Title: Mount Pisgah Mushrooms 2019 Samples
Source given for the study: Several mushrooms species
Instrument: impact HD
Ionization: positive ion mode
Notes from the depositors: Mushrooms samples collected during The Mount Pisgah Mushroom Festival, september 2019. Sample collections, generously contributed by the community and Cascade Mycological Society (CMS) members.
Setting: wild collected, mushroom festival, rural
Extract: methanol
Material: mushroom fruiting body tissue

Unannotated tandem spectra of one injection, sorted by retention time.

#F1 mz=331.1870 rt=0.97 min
dominant: 72.048, 84.050, 86.066, 89.041, 110.041, 129.076, 159.069, 166.030, 183.055, 217.100
intermediate: 70.033, 84.014, 105.040, 116.046, 132.076, 155.059, 170.038, 242.131

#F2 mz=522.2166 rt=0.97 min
dominant: 130.039, 148.036, 159.069, 215.099, 217.074, 235.077
intermediate: 161.071, 170.037, 170.075, 171.051, 187.066, 189.068, 242.112, 243.096, 253.082, 260.124, 271.092, 288.117

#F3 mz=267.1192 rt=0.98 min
dominant: 120.054
intermediate: 74.028, 121.057, 136.037, 166.064
minor: 103.026, 107.020, 131.024, 176.087, 221.110

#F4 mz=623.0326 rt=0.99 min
dominant: 393.963, 477.984, 540.003, 558.014, 623.032
intermediate: 289.930, 331.942, 351.949, 413.970, 415.967, 455.980, 457.977, 475.990, 541.006
minor: 287.938, 395.960

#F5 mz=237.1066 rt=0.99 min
dominant: 105.041, 120.054
intermediate: 79.022, 103.026, 107.021, 110.044, 121.059, 132.056, 151.059, 166.066
minor: 104.032, 106.046, 131.023, 167.047, 192.084, 196.076, 217.116, 235.125

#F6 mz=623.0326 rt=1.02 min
dominant: 477.985, 540.003, 558.015, 623.031
intermediate: 289.931, 331.942, 351.948, 393.962, 413.971, 415.966, 455.982, 475.989, 541.003
minor: 290.919, 291.926, 353.947, 457.982

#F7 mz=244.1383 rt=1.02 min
dominant: 84.998, 185.059
intermediate: 70.032, 83.018, 86.001, 99.017, 110.043, 129.074, 130.038, 136.051, 144.058, 144.076, 156.999, 187.056, 244.137
minor: 84.051, 101.032, 170.045

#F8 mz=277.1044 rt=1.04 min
dominant: 175.102, 231.095
intermediate: 120.055, 158.074, 159.069, 174.070, 176.049, 187.100, 203.099, 232.098, 259.091
minor: 144.055, 202.066, 204.083, 205.078, 216.071

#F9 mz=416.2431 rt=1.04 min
dominant: 86.065, 133.035, 143.094, 171.091, 229.100, 246.128
intermediate: 72.049, 144.097, 173.105, 185.142, 187.125, 201.105, 213.138
minor: 87.025, 87.070, 169.116, 230.101, 247.135

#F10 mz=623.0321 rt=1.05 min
dominant: 477.984, 540.003, 558.014, 623.031
intermediate: 331.944, 351.950, 393.962, 413.968, 415.963, 455.982, 475.989, 541.005
minor: 269.921, 289.929, 457.980

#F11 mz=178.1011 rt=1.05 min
dominant: 105.042
intermediate: 79.023, 95.020, 103.026, 105.017
minor: 77.007, 91.025, 106.046

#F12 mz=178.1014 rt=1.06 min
dominant: 103.026, 105.041
intermediate: 77.007, 79.023, 105.017, 106.045

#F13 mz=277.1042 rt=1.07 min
dominant: 175.102, 231.095
intermediate: 120.054, 158.073, 159.069, 176.049, 187.103, 202.067, 203.099, 232.099, 259.091
minor: 132.056, 144.056, 170.040, 174.072, 187.076, 204.082, 205.078

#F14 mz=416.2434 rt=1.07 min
dominant: 86.066, 133.035, 143.093, 171.091, 229.102, 246.129
intermediate: 72.049, 87.069, 116.045, 134.038, 136.050, 140.043, 144.097, 185.143, 213.140
minor: 87.025, 157.111, 211.163

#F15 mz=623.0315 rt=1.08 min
dominant: 477.985, 540.003, 558.017, 623.032
intermediate: 289.929, 331.943, 351.951, 393.963, 413.970, 415.966, 455.981, 457.975, 475.989, 541.006
minor: 290.913, 353.948

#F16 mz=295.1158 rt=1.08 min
dominant: 84.013, 120.054, 166.064
intermediate: 102.026, 121.056, 136.035, 152.083, 231.097
minor: 103.028, 107.021, 167.067, 186.069

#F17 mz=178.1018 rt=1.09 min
dominant: 103.026, 105.042
intermediate: 77.006, 79.023, 95.021, 105.016, 106.046
minor: 104.029, 135.067

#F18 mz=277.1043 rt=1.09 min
dominant: 231.096
intermediate: 120.054, 132.055, 144.057, 158.072, 159.068, 174.069, 175.102, 176.048, 187.101, 202.069, 203.099, 232.098, 259.092
minor: 105.041, 186.070, 187.079, 277.105

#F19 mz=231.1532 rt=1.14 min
dominant: 72.049, 86.066
intermediate: 73.050, 132.076, 164.047, 196.055, 199.043, 202.068, 214.067, 216.068
minor: 110.043, 116.045, 137.037, 161.037, 165.053, 168.057, 188.046

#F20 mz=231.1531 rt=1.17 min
dominant: 72.048, 86.066
intermediate: 132.075, 202.068
minor: 73.051, 164.047, 168.056, 188.052, 216.070

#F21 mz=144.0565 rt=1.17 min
dominant: 91.024, 115.027, 117.032, 144.056
intermediate: 89.008, 90.016, 116.033, 118.037, 127.028, 128.024, 129.029, 142.040
minor: 103.025, 105.015, 126.019

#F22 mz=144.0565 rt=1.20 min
dominant: 91.024, 115.027, 117.032, 144.056
intermediate: 89.009, 90.017, 103.025, 116.032, 118.037, 127.028, 128.025, 129.029, 142.040
minor: 77.007, 126.021

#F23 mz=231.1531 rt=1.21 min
dominant: 72.048
intermediate: 73.054, 86.067, 164.051, 168.061, 188.050, 199.041, 202.066, 214.067, 216.072
minor: 70.031, 84.926, 114.943, 116.052, 118.037, 217.073

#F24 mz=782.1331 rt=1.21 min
dominant: 144.056
intermediate: 145.060, 161.084, 622.029

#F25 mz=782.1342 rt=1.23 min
dominant: 144.057
intermediate: 145.060, 161.085, 622.029

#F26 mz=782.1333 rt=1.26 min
dominant: 144.057
intermediate: 145.060, 161.085, 622.028
minor: 623.032

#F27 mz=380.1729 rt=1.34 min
dominant: 120.054
intermediate: 121.054, 144.056, 217.100, 219.131, 220.131, 233.093
minor: 72.049, 103.027, 353.168

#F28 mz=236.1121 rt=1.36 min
dominant: 105.041
intermediate: 103.025, 105.016, 106.044, 132.054
minor: 133.041

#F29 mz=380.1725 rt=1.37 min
dominant: 120.054, 219.132
intermediate: 144.058, 150.033
minor: 72.049

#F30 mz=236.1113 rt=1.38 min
dominant: 105.042
intermediate: 103.028, 105.018, 130.978, 132.055, 148.991, 167.001
